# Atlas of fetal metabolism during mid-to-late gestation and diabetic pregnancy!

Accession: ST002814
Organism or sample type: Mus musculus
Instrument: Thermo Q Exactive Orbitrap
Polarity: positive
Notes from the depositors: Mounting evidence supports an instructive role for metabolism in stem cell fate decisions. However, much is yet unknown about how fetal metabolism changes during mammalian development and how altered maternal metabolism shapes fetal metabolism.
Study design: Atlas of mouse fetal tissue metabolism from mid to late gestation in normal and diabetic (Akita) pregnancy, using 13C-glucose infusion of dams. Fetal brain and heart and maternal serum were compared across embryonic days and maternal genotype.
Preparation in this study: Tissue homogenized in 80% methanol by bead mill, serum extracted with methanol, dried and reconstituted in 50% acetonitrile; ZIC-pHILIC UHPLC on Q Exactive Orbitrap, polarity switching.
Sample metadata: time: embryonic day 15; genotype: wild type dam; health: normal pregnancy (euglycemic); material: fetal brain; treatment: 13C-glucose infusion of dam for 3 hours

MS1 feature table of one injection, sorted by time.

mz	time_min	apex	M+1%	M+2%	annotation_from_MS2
132.0935	7.30	1.0e7	4	-
132.0974	7.30	2.7e6	-	-
132.0846	7.30	1.7e6	-	-
72.0556	7.30	4.9e5	-	-
126.0585	7.30	4.4e5	-	-
87.0788	7.30	4.2e5	-	-
522.1184	7.30	2.5e5	-	-
132.0765	7.36	1.0e9	0	-	Creatine, C4H9N3O2 [M+H]+
133.0797	7.36	4.9e7	2	1
263.1453	7.36	2.8e7	8	1	C8H19N6O4+
133.0735	7.36	1.2e7	5	-
264.1421	7.36	5.5e5	-	-
125.9833	7.36	4.4e5	-	-
235.0411	7.36	2.9e5	-	-
789.1272	7.36	2.8e5	-	-
132.1162	7.41	1.1e7	5	-
132.0588	7.41	8.9e6	5	3
132.0816	7.41	7.7e6	-	-
348.0690	7.41	3.9e6	13	4
664.1144	7.41	2.6e6	32	13
332.5607	7.41	9.9e5	28	-
278.1450	7.41	6.2e5	-	-
133.0959	7.41	5.0e5	-	-
217.1288	7.41	4.3e5	-	-
114.0662	7.46	1.9e6	-	-
132.0863	7.46	1.7e6	-	-
110.0271	7.46	1.4e6	-	-
132.0889	7.46	1.0e6	-	-
132.1001	7.46	9.3e5	-	-
147.1228	7.46	5.8e5	-	-
147.0951	7.46	5.5e5	-	-
147.0277	7.46	4.6e5	-	-
132.2027	7.46	2.7e5	-	-
130.0499	7.51	7.0e6	-	-
133.0604	7.51	2.6e6	9	-
147.0556	7.51	5.3e5	-	-
148.0731	7.51	4.6e5	-	-
147.0690	7.51	4.2e5	-	-
147.0760	7.56	5.3e7	15	14
150.0860	7.56	2.0e6	-	-
131.0532	7.56	1.3e6	-	-
132.0535	7.56	1.2e6	-	-
230.0950	7.56	7.0e5	-	-	Ergothioneine, C9H15N3O2S [M+H]+
151.0896	7.56	5.3e5	-	-
293.1444	7.56	4.0e5	-	-
433.1044	7.56	3.6e5	-	-
106.0771	7.61	8.8e5	-	-
190.1180	7.61	7.8e5	-	-
146.0921	7.61	4.4e5	-	-
473.1182	7.61	3.1e5	-	-
308.0900	7.66	2.1e7	10	4
104.0708	7.66	1.9e7	-	-
446.1853	7.66	1.1e6	19	-	C16H32NO13+
86.0604	7.66	8.8e5	-	-
615.1731	7.66	3.9e5	56	-
330.0718	7.66	3.8e5	-	-
160.1077	7.66	2.5e5	-	-
147.0303	7.66	2.5e5	-	-
148.0600	7.71	1.7e7	-	-	glutamic acid, C5H9NO4 [M+H]+
150.0668	7.71	6.5e6	-	-
149.0635	7.71	5.9e6	-	-
106.0499	7.71	5.3e5	-	-
278.1239	7.71	4.6e5	-	-
104.0597	7.71	3.3e5	-	-
146.1172	7.76	2.4e6	-	-
107.0808	7.76	1.5e6	13	-
491.1557	7.76	1.3e6	18	-
315.1419	7.76	1.0e6	11	-
104.0989	7.76	5.9e5	15	13
190.0704	7.76	5.2e5	-	-
104.0825	7.76	5.0e5	-	-
148.1239	7.76	4.5e5	-	-
87.0637	7.76	3.6e5	-	-
104.0708	7.81	5.0e7	0	13
105.0741	7.81	7.7e6	-	-
216.0626	7.81	3.9e6	5	-
87.0445	7.81	3.0e6	-	-
86.0604	7.81	2.3e6	-	-
184.1006	7.81	1.7e6	6	-
315.1572	7.81	1.5e6	21	13
88.0478	7.81	4.3e5	-	-
88.0671	7.81	3.2e5	-	-
89.0511	7.81	3.2e5	-	-
148.1077	7.81	2.3e5	-	-
152.0735	7.86	1.0e6	18	-
184.0397	7.86	9.3e5	-	-
399.1279	7.86	8.9e5	13	-
106.0500	7.86	7.4e5	9	-
184.0896	7.86	6.4e5	-	-
184.1086	7.86	5.4e5	-	-
104.0668	7.86	3.1e5	-	-
104.0737	7.86	2.9e5	-	-
98.9836	7.86	2.8e5	-	-
367.1382	7.91	3.2e7	11	2	C10H29N2O8P2+
148.0601	7.91	2.6e7	-	-	glutamic acid, C5H9NO4 [M+H]+
150.0668	7.91	9.9e6	-	-
149.0635	7.91	9.1e6	-	-
184.0084	7.91	3.2e6	-	-
87.0444	7.91	2.8e6	-	-
151.0701	7.91	2.8e6	3	7
184.0640	7.91	2.7e6	-	-
184.0814	7.91	2.6e6	-	-
184.0797	7.91	1.7e6	-	-
184.0470	7.91	1.5e6	6	-
184.0614	7.91	9.3e5	-	-
184.0839	7.91	8.7e5	-	-
184.0565	7.91	7.4e5	-	-
104.0434	7.91	5.1e5	12	-
184.0591	7.91	4.8e5	-	-
184.0863	7.91	4.8e5	-	-
124.9994	7.91	3.6e5	-	-
102.0552	7.91	2.3e5	-	-
184.0728	7.96	3.8e8	5	1	C5H15NO4P+
550.2037	7.96	3.5e5	-	-
184.0654	8.01	2.6e6	-	-
184.0049	8.01	2.5e6	5	-
395.1599	8.01	9.4e5	15	-
206.0548	8.01	7.6e5	-	-
427.1048	8.01	7.2e5	13	-
184.1059	8.01	7.1e5	-	-
76.0398	8.01	6.9e5	-	-
339.1414	8.01	2.5e5	-	-
136.0508	8.01	2.3e5	-	-
162.0757	8.11	2.1e6	7	24
359.1676	8.11	3.6e5	-	-
381.1019	8.11	3.1e5	-	-
168.0434	8.11	2.3e5	-	-
176.0551	8.17	1.3e7	8	-
176.1026	8.17	6.7e6	8	1
134.0445	8.17	4.7e6	17	10
399.1432	8.17	3.4e6	16	3	S-adenosyl-L-methionine, C15H22N6O5S [M+H]+
158.0444	8.17	1.5e6	8	-
159.0760	8.17	9.6e5	10	-	C6H11N2O3+
184.1357	8.17	5.1e5	-	-
118.0611	8.22	1.8e6	3	-
105.0742	8.22	1.0e6	-	-
184.0981	8.22	7.5e5	-	-
245.1124	8.22	2.6e5	-	-
489.1131	8.27	4.2e6	16	3	Citicoline, C14H26N4O11P2 [M+H]+
245.0603	8.27	6.2e5	17	-
173.0207	8.32	2.5e6	15	10
176.0308	8.32	6.5e5	-	-
190.0469	8.32	3.6e5	11	13
356.0858	8.32	3.1e5	24	14
276.1181	8.37	2.5e5	21	-
262.0498	8.42	2.4e6	4	2
231.0969	8.42	6.8e5	11	-
212.0428	8.47	2.7e6	4	1
325.0421	8.47	7.2e5	13	3
204.0862	8.47	3.7e5	13	-
191.0658	8.47	3.5e5	8	-
184.0092	8.47	2.4e5	-	-
608.0870	8.52	1.6e6	24	13
192.0320	8.52	1.6e6	17	9
625.1136	8.52	7.2e5	22	13
195.0421	8.52	4.3e5	-	-
184.0055	8.52	3.0e5	-	-
428.0354	8.57	5.6e6	13	4
569.0541	8.63	4.9e5	18	7
325.0914	8.68	3.6e5	8	-
142.0261	8.73	2.4e7	0	1
156.0764	8.73	6.6e6	6	1	C6H9N3O2 [M+H]+
283.0446	8.73	3.4e6	4	2	C4H17N2O8P2+
424.0632	8.73	1.2e6	7	3
353.1130	8.73	8.2e5	10	5
143.0295	8.73	5.7e5	-	-
565.0821	8.73	5.0e5	10	-
706.1012	8.73	2.2e5	-	-
164.0079	8.78	3.3e5	-	-
276.1546	8.78	2.6e5	8	-
268.1019	8.83	2.6e5	12	-	C9H18NO8+
223.0741	8.83	2.6e5	7	-
338.0752	8.89	2.5e5	9	-
324.0580	8.99	3.4e5	10	-
212.1753	8.99	2.2e5	6	-
212.0945	9.09	2.3e7	7	5	C7H18NO4S+
203.0521	9.09	5.8e6	7	1
198.0968	9.09	3.6e6	6	1
171.1124	9.09	1.4e6	9	-	C8H15N2O2+
447.0662	9.09	1.4e6	12	3
383.1146	9.09	7.3e5	13	4
279.0466	9.09	4.8e5	7	-
120.0655	9.09	4.6e5	4	-
219.0259	9.09	2.8e5	-	-
244.0785	9.15	1.7e6	10	1
278.0627	9.15	2.3e5	18	13
194.0842	9.20	5.2e5	9	-
191.0658	9.20	4.2e5	9	-
261.0362	9.20	4.2e5	16	11
126.1025	9.20	2.9e5	8	-
291.1290	9.36	2.5e5	-	-
584.0871	9.41	5.9e5	49	-	Uridine diphosphate glucose, C15H24N2O17P2 [M+NH4]+
405.0081	9.46	3.3e5	15	5
427.0939	9.46	3.1e5	16	9
205.1543	9.51	3.1e5	11	-
508.0017	9.57	4.1e6	13	4
422.0347	9.57	8.5e5	12	5
364.0640	9.57	5.8e5	15	4
239.1383	9.57	4.2e5	15	-	C12H19N2O3+
529.9682	9.57	4.1e5	30	17
525.0281	9.57	2.8e5	13	5
570.9973	9.62	9.2e5	28	16
278.0628	9.67	8.3e5	17	9
243.0735	9.67	7.9e5	-	-
261.0363	9.67	4.6e5	15	9
621.3172	9.67	2.7e5	-	-
225.0153	9.67	2.3e5	15	11
242.6413	9.73	3.5e5	23	-
375.1134	9.73	2.6e5	15	-
175.1438	9.83	2.6e6	8	-	C8H19N2O2+
131.1177	9.83	3.0e5	16	-
305.0969	9.94	1.4e7	13	3
631.1686	9.94	2.6e6	27	9	C22H32N4NaO16+
327.0788	9.94	2.1e6	12	3	C11H16N2NaO8+
408.1600	9.94	1.3e6	18	5
148.0601	9.94	1.2e6	-	-
343.0527	9.94	5.0e5	13	5
609.1868	9.94	3.9e5	26	-
475.2020	9.94	3.1e5	23	7
336.1390	9.94	2.4e5	13	-
404.0242	9.99	2.6e5	11	-
538.1662	10.04	3.2e5	23	-
104.1072	10.10	1.3e6	-	-	C5H14NO [M]+
366.1495	10.10	2.6e5	12	-
613.1574	10.15	4.6e6	27	10
307.0823	10.15	1.0e6	25	-
635.1397	10.15	4.2e5	24	11
203.1498	10.31	2.1e6	8	-	C8H19N4O2+
104.1071	10.43	1.7e7	0	-	C5H14NO [M]+
105.1104	10.43	9.8e5	2	-
104.1095	10.49	2.5e5	14	16
444.0300	10.60	4.0e5	14	5
502.0007	10.65	5.0e5	11	5
171.1124	10.71	7.7e5	-	-	C8H15N2O2+
215.0155	10.71	5.3e5	-	-
210.0604	10.71	2.8e5	-	-
189.1593	10.99	3.4e6	9	-	C9H21N2O2+
191.1386	11.05	1.0e6	9	-
133.0969	11.16	3.5e6	0	5
116.0707	11.16	8.2e5	9	5	C5H9NO2 [M+H]+
134.1003	11.16	3.4e5	-	-
115.0867	11.22	3.0e5	8	4
189.1342	11.63	4.4e5	8	-	Targinine, C7H16N4O2 [M+H]+
161.1281	11.69	5.6e6	8	-	N-Methyllysine, C7H16N2O2 [M+H]+
169.0943	12.33	6.6e5	-	-
293.2173	12.33	3.5e5	14	-
358.1994	12.38	1.6e6	13	4
147.1124	12.43	2.9e7	7	-
130.0861	12.43	1.8e6	8	-	C6H12NO2+
322.0757	12.48	1.6e7	13	3	C11H16NO10+
468.1809	12.48	5.3e6	20	5	C17H30N3O12+
304.0652	12.48	5.6e5	13	-
147.0644	12.48	3.2e5	7	-
339.1022	12.48	3.0e5	11	-
789.2495	12.48	2.8e5	34	14
147.0930	12.48	2.5e5	10	-
344.0576	12.54	2.0e6	11	3	C11H15NNaO10+
665.1264	12.54	1.2e6	28	9
171.1124	12.54	1.0e6	-	-	C8H15N2O2+
660.1709	12.54	4.9e5	27	11
360.0313	12.54	4.1e5	12	7
425.1387	12.54	3.6e5	19	5
555.1450	12.59	3.5e5	20	6
246.1806	12.65	2.6e6	11	1	C11H24N3O3+
175.1185	12.81	1.5e7	-	-
175.1186	12.99	2.5e7	8	1
176.1161	12.99	3.7e5	15	-
197.1005	12.99	3.0e5	8	-	C6H14N4NaO2+
175.1435	13.15	2.5e5	8	-
118.0863	13.21	7.4e5	-	-	C5H12NO2+
137.0707	13.21	2.7e5	8	-	C7H9N2O+
189.1342	13.60	5.1e6	8	-	Homoarginine, C7H16N4O2 [M+H]+
257.9320	13.89	2.5e5	-	-
104.0708	15.37	5.5e5	-	-
171.1124	16.89	6.0e5	-	-	C8H15N2O2+
89.1077	16.89	2.6e5	5	-
168.9456	17.93	5.5e5	-	-
318.8989	18.27	2.9e5	3	2
128.9533	18.33	3.7e6	1	1
168.9455	18.33	1.7e6	1	1
234.9171	18.33	6.2e5	2	1
234.0764	18.33	4.6e5	8	-
296.9171	18.33	3.8e5	3	2
274.9093	18.33	3.3e5	2	2
106.9717	18.33	2.9e5	-	-
274.9351	18.33	2.3e5	-	-
144.9271	18.56	2.1e6	1	8
184.9195	18.56	4.7e5	-	-
94.9299	18.62	6.1e5	-	-
200.8934	18.68	4.2e5	-	-
94.9298	18.73	2.9e6	-	-
176.8748	18.79	7.0e6	1	23
78.9561	18.79	5.5e5	-	-
160.9009	18.84	3.7e6	1	15
250.0502	18.84	1.7e6	7	7	C7H17KNO4S+
216.8672	18.84	5.9e5	-	-
260.8568	18.84	3.4e5	-	-
298.8125	18.84	3.3e5	-	-
138.9191	18.90	9.7e5	1	15
276.8306	18.90	6.7e5	3	31
96.9279	18.90	5.4e5	-	-
338.8308	18.90	4.0e5	4	30
232.8411	18.90	3.6e5	-	-
376.7865	18.90	2.7e5	4	35
238.8749	18.90	2.4e5	-	-
314.7862	18.90	2.4e5	-	-
234.0764	22.79	5.2e5	-	-
214.0901	22.90	4.8e5	7	-
276.1949	22.90	4.3e5	17	-	C17H26NO2+
279.1581	22.90	2.4e5	17	-
228.1951	22.96	6.8e5	13	-	C13H26NO2+
202.1796	23.18	5.5e5	11	-
274.2729	23.18	2.7e5	17	-
